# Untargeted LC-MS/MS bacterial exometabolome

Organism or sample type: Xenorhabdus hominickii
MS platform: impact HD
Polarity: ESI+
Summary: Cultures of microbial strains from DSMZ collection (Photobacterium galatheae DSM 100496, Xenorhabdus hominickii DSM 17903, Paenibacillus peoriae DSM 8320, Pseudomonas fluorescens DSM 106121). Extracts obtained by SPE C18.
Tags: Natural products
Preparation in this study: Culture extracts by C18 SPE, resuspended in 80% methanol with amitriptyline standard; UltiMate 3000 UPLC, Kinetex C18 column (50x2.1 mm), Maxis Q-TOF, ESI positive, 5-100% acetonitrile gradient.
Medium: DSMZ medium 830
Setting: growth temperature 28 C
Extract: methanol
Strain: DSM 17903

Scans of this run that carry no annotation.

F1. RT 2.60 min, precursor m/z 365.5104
```text
Mz 83.9966 Int 429
Mz 86.0491 Int 667
Mz 102.0106 Int 348
Mz 110.0290 Int 1000
Mz 116.0298 Int 608
Mz 129.0641 Int 527
Mz 156.0432 Int 295
Mz 181.0307 Int 294
Mz 197.1012 Int 240
Mz 215.1148 Int 236
Mz 217.0563 Int 596
Mz 235.0947 Int 473
Mz 251.1305 Int 314
Mz 253.1085 Int 316
```

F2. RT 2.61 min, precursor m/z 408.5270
```text
Mz 83.9964 Int 1000
Mz 86.0492 Int 858
Mz 102.0114 Int 636
Mz 110.0293 Int 974
Mz 116.0298 Int 803
Mz 129.0633 Int 656
Mz 156.0428 Int 414
Mz 181.0303 Int 507
Mz 217.0568 Int 682
Mz 227.0426 Int 478
Mz 235.0963 Int 510
Mz 245.0549 Int 576
Mz 253.1078 Int 488
Mz 323.1834 Int 717
```

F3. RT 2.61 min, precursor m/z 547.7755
```text
Mz 70.0140 Int 189
Mz 86.0488 Int 482
Mz 101.0272 Int 198
Mz 102.0101 Int 179
Mz 116.0305 Int 393
Mz 129.0630 Int 278
Mz 217.0565 Int 910
Mz 245.0546 Int 1000
Mz 251.1276 Int 186
Mz 253.1077 Int 270
Mz 358.1488 Int 200
Mz 466.2732 Int 181
Mz 494.2701 Int 290
Mz 547.7783 Int 366
```

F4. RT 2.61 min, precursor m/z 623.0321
```text
Mz 289.9263 Int 48
Mz 331.9391 Int 77
Mz 351.9467 Int 73
Mz 393.9609 Int 142
Mz 413.9680 Int 104
Mz 415.9643 Int 103
Mz 455.9791 Int 139
Mz 475.9877 Int 140
Mz 477.9841 Int 290
Mz 540.0026 Int 741
Mz 541.0058 Int 83
Mz 558.0145 Int 266
Mz 623.0325 Int 1000
```

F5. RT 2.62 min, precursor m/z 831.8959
```text
Mz 171.0475 Int 313
Mz 189.0565 Int 1000
Mz 230.0890 Int 415
Mz 242.0928 Int 462
Mz 430.1877 Int 712
Mz 431.1816 Int 249
Mz 450.1875 Int 302
Mz 507.2201 Int 298
Mz 508.2166 Int 180
Mz 620.2999 Int 250
Mz 638.3159 Int 304
Mz 829.3828 Int 216
Mz 829.8817 Int 218
Mz 831.8953 Int 640
```

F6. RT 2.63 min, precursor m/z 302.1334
```text
Mz 70.0132 Int 34
Mz 114.0137 Int 75
Mz 116.0307 Int 68
Mz 125.0309 Int 36
Mz 130.0271 Int 138
Mz 132.0427 Int 373
Mz 133.0473 Int 40
Mz 142.0293 Int 78
Mz 144.0452 Int 79
Mz 159.0587 Int 1000
Mz 160.0616 Int 100
Mz 170.0286 Int 155
Mz 171.0420 Int 27
Mz 285.1053 Int 30
```

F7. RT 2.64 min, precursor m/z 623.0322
```text
Mz 331.9406 Int 71
Mz 351.9460 Int 54
Mz 353.9438 Int 40
Mz 393.9607 Int 148
Mz 413.9693 Int 102
Mz 415.9647 Int 123
Mz 455.9804 Int 121
Mz 457.9774 Int 44
Mz 475.9893 Int 162
Mz 477.9847 Int 295
Mz 540.0031 Int 834
Mz 541.0056 Int 94
Mz 558.0126 Int 232
Mz 623.0328 Int 1000
```

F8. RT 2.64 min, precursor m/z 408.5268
```text
Mz 83.9961 Int 588
Mz 86.0487 Int 676
Mz 102.0109 Int 588
Mz 110.0287 Int 1000
Mz 116.0295 Int 712
Mz 129.0643 Int 820
Mz 181.0311 Int 569
Mz 197.1000 Int 428
Mz 217.0580 Int 561
Mz 227.0426 Int 436
Mz 235.0961 Int 456
Mz 245.0540 Int 459
Mz 253.1112 Int 399
Mz 323.1823 Int 692
```

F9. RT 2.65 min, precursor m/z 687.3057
```text
Mz 83.9958 Int 331
Mz 86.0485 Int 279
Mz 101.0255 Int 337
Mz 102.0113 Int 324
Mz 175.0874 Int 299
Mz 189.0588 Int 501
Mz 213.0600 Int 373
Mz 217.0568 Int 372
Mz 258.0888 Int 434
Mz 304.1472 Int 1000
Mz 369.1283 Int 369
Mz 596.2863 Int 569
Mz 596.7821 Int 389
Mz 684.3441 Int 277
```

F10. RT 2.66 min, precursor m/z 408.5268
```text
Mz 83.9964 Int 1000
Mz 86.0488 Int 448
Mz 102.0111 Int 559
Mz 110.0291 Int 998
Mz 116.0297 Int 729
Mz 129.0636 Int 555
Mz 156.0446 Int 269
Mz 181.0312 Int 459
Mz 197.1021 Int 307
Mz 217.0574 Int 528
Mz 227.0430 Int 283
Mz 235.0962 Int 344
Mz 245.0556 Int 423
Mz 253.1086 Int 424
```

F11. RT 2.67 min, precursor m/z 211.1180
```text
Mz 70.0133 Int 272
Mz 86.0489 Int 168
Mz 98.0157 Int 34
Mz 110.0274 Int 48
Mz 111.9852 Int 38
Mz 114.0502 Int 144
Mz 138.0914 Int 319
Mz 153.0317 Int 132
Mz 154.0400 Int 1000
Mz 155.0443 Int 93
Mz 155.1208 Int 145
Mz 183.1197 Int 254
Mz 194.0889 Int 46
Mz 211.1183 Int 455
```

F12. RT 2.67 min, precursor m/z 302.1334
```text
Mz 70.0124 Int 56
Mz 114.0142 Int 77
Mz 116.0309 Int 78
Mz 117.0213 Int 39
Mz 125.0325 Int 32
Mz 130.0266 Int 183
Mz 132.0431 Int 371
Mz 133.0464 Int 42
Mz 142.0288 Int 99
Mz 144.0463 Int 86
Mz 159.0586 Int 1000
Mz 160.0611 Int 110
Mz 170.0289 Int 135
Mz 171.0335 Int 43
```

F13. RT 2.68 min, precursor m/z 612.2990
```text
Mz 102.0109 Int 234
Mz 110.0289 Int 488
Mz 116.0302 Int 394
Mz 227.0422 Int 259
Mz 235.0958 Int 195
Mz 245.0555 Int 363
Mz 253.1088 Int 365
Mz 328.1002 Int 190
Mz 356.0972 Int 227
Mz 374.1083 Int 302
Mz 554.7661 Int 224
Mz 603.2922 Int 260
Mz 603.7960 Int 235
Mz 612.3000 Int 1000
```

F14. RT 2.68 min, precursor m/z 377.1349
```text
Mz 86.0478 Int 92
Mz 110.0294 Int 187
Mz 120.0397 Int 150
Mz 129.0632 Int 92
Mz 149.0255 Int 80
Mz 172.0566 Int 175
Mz 200.0549 Int 81
Mz 202.0218 Int 118
Mz 216.0501 Int 104
Mz 231.1015 Int 117
Mz 243.0652 Int 1000
Mz 244.0686 Int 249
Mz 333.1250 Int 124
Mz 377.1357 Int 417
```

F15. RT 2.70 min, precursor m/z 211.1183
```text
Mz 70.0133 Int 297
Mz 86.0488 Int 249
Mz 98.0152 Int 303
Mz 114.0503 Int 109
Mz 127.0485 Int 41
Mz 137.0345 Int 50
Mz 138.0914 Int 362
Mz 139.0943 Int 36
Mz 153.0317 Int 149
Mz 154.0400 Int 1000
Mz 155.0446 Int 89
Mz 155.1207 Int 134
Mz 183.1198 Int 305
Mz 211.1183 Int 395
```

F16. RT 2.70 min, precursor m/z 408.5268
```text
Mz 83.9962 Int 851
Mz 86.0487 Int 433
Mz 102.0111 Int 641
Mz 110.0290 Int 1000
Mz 116.0299 Int 606
Mz 129.0636 Int 491
Mz 181.0314 Int 443
Mz 197.1017 Int 265
Mz 217.0568 Int 519
Mz 227.0422 Int 320
Mz 235.0963 Int 282
Mz 245.0551 Int 407
Mz 253.1090 Int 381
Mz 345.1201 Int 267
```

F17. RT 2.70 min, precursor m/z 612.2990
```text
Mz 102.0110 Int 313
Mz 110.0288 Int 641
Mz 116.0299 Int 656
Mz 199.0447 Int 208
Mz 227.0421 Int 399
Mz 235.0958 Int 257
Mz 245.0548 Int 510
Mz 253.1084 Int 431
Mz 328.0978 Int 221
Mz 356.0964 Int 398
Mz 374.1086 Int 455
Mz 554.7664 Int 209
Mz 603.2927 Int 271
Mz 612.2996 Int 1000
```

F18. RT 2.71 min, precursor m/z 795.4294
```text
Mz 171.0444 Int 133
Mz 230.0888 Int 76
Mz 245.0907 Int 223
Mz 302.1191 Int 134
Mz 353.2047 Int 150
Mz 381.2030 Int 200
Mz 438.2254 Int 134
Mz 466.2961 Int 133
Mz 494.2949 Int 146
Mz 512.2671 Int 91
Mz 551.3148 Int 146
Mz 569.2939 Int 107
Mz 682.3431 Int 149
Mz 795.4305 Int 1000
```

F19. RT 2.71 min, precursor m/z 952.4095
```text
Mz 204.0639 Int 131
Mz 230.0934 Int 296
Mz 241.0560 Int 99
Mz 274.0696 Int 111
Mz 369.1312 Int 158
Mz 527.2759 Int 90
Mz 554.7628 Int 86
Mz 611.2389 Int 113
Mz 612.2991 Int 97
Mz 612.8032 Int 116
Mz 613.2991 Int 105
Mz 710.8141 Int 108
Mz 950.4439 Int 84
Mz 952.4074 Int 1000
```

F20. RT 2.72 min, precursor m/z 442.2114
```text
Mz 83.9964 Int 406
Mz 86.0489 Int 547
Mz 102.0116 Int 513
Mz 110.0293 Int 936
Mz 116.0295 Int 520
Mz 129.0636 Int 584
Mz 140.0344 Int 625
Mz 185.0647 Int 350
Mz 203.0758 Int 1000
Mz 217.0566 Int 640
Mz 227.0428 Int 333
Mz 235.0960 Int 469
Mz 245.0551 Int 912
Mz 253.1073 Int 457
```

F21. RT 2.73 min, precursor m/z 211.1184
```text
Mz 70.0134 Int 328
Mz 86.0487 Int 196
Mz 98.0147 Int 203
Mz 114.0499 Int 229
Mz 126.0393 Int 50
Mz 137.0347 Int 39
Mz 138.0907 Int 389
Mz 153.0318 Int 118
Mz 154.0401 Int 1000
Mz 155.0444 Int 69
Mz 155.1203 Int 125
Mz 166.0915 Int 55
Mz 183.1199 Int 257
Mz 211.1183 Int 477
```

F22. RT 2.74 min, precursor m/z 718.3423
```text
Mz 102.0110 Int 145
Mz 110.0287 Int 195
Mz 116.0292 Int 132
Mz 245.0542 Int 328
Mz 253.1087 Int 252
Mz 342.1159 Int 107
Mz 457.1497 Int 449
Mz 494.2682 Int 111
Mz 586.1995 Int 263
Mz 609.3374 Int 282
Mz 610.3384 Int 121
Mz 660.8097 Int 132
Mz 661.3081 Int 108
Mz 718.3432 Int 1000
```

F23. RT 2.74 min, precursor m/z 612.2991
```text
Mz 86.0485 Int 641
Mz 102.0112 Int 667
Mz 110.0289 Int 858
Mz 116.0295 Int 1000
Mz 129.0647 Int 465
Mz 156.0426 Int 355
Mz 217.0961 Int 357
Mz 227.0413 Int 402
Mz 235.0943 Int 508
Mz 240.0782 Int 566
Mz 245.0547 Int 570
Mz 253.1090 Int 628
Mz 374.1051 Int 342
Mz 612.3026 Int 896
```

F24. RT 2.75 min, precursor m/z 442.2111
```text
Mz 83.9964 Int 484
Mz 86.0479 Int 480
Mz 102.0122 Int 571
Mz 110.0292 Int 1000
Mz 116.0293 Int 777
Mz 129.0627 Int 728
Mz 181.0313 Int 428
Mz 185.0615 Int 392
Mz 203.0758 Int 659
Mz 217.0573 Int 761
Mz 227.0412 Int 416
Mz 235.0967 Int 306
Mz 245.0550 Int 715
Mz 253.1077 Int 526
```

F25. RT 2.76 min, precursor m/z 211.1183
```text
Mz 70.0133 Int 360
Mz 71.9933 Int 64
Mz 86.0491 Int 197
Mz 98.0154 Int 300
Mz 110.0286 Int 70
Mz 114.0503 Int 202
Mz 119.0195 Int 77
Mz 138.0910 Int 387
Mz 153.0310 Int 96
Mz 154.0399 Int 1000
Mz 155.0436 Int 83
Mz 155.1218 Int 112
Mz 183.1194 Int 337
Mz 211.1188 Int 449
```

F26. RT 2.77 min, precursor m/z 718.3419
```text
Mz 102.0107 Int 145
Mz 110.0297 Int 321
Mz 116.0296 Int 209
Mz 235.0955 Int 103
Mz 245.0547 Int 195
Mz 253.1090 Int 242
Mz 457.1491 Int 197
Mz 490.2604 Int 168
Mz 490.7605 Int 117
Mz 586.1988 Int 211
Mz 609.3360 Int 143
Mz 660.8115 Int 207
Mz 661.3113 Int 127
Mz 718.3430 Int 1000
```

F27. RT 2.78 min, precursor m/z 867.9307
```text
Mz 155.0485 Int 385
Mz 169.1014 Int 266
Mz 230.0901 Int 476
Mz 244.1057 Int 208
Mz 254.1271 Int 409
Mz 272.1418 Int 736
Mz 329.1667 Int 1000
Mz 330.1688 Int 186
Mz 525.3002 Int 549
Mz 582.3221 Int 387
Mz 583.3245 Int 216
Mz 807.4388 Int 180
Mz 830.4105 Int 193
Mz 867.9310 Int 876
```

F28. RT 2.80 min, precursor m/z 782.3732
```text
Mz 110.0291 Int 234
Mz 116.0294 Int 82
Mz 235.0965 Int 78
Mz 240.0750 Int 171
Mz 253.1094 Int 167
Mz 341.1314 Int 168
Mz 346.1106 Int 92
Mz 494.3031 Int 70
Mz 585.2140 Int 95
Mz 714.2606 Int 86
Mz 724.8400 Int 158
Mz 725.3411 Int 132
Mz 737.4023 Int 70
Mz 782.3742 Int 1000
```

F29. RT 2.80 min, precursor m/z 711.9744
```text
Mz 101.0267 Int 295
Mz 110.0290 Int 365
Mz 116.0298 Int 502
Mz 171.0444 Int 438
Mz 199.0446 Int 582
Mz 230.0888 Int 316
Mz 240.0768 Int 406
Mz 245.0559 Int 219
Mz 253.1087 Int 419
Mz 310.0884 Int 235
Mz 328.0986 Int 1000
Mz 456.1695 Int 251
Mz 679.3115 Int 218
Mz 679.6532 Int 270
```

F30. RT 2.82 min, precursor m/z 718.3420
```text
Mz 102.0111 Int 112
Mz 110.0291 Int 346
Mz 116.0297 Int 175
Mz 235.0966 Int 93
Mz 245.0553 Int 237
Mz 253.1086 Int 229
Mz 324.1041 Int 82
Mz 457.1512 Int 238
Mz 586.1976 Int 167
Mz 609.3348 Int 79
Mz 646.8129 Int 73
Mz 660.8096 Int 195
Mz 661.3109 Int 129
Mz 718.3434 Int 1000
```
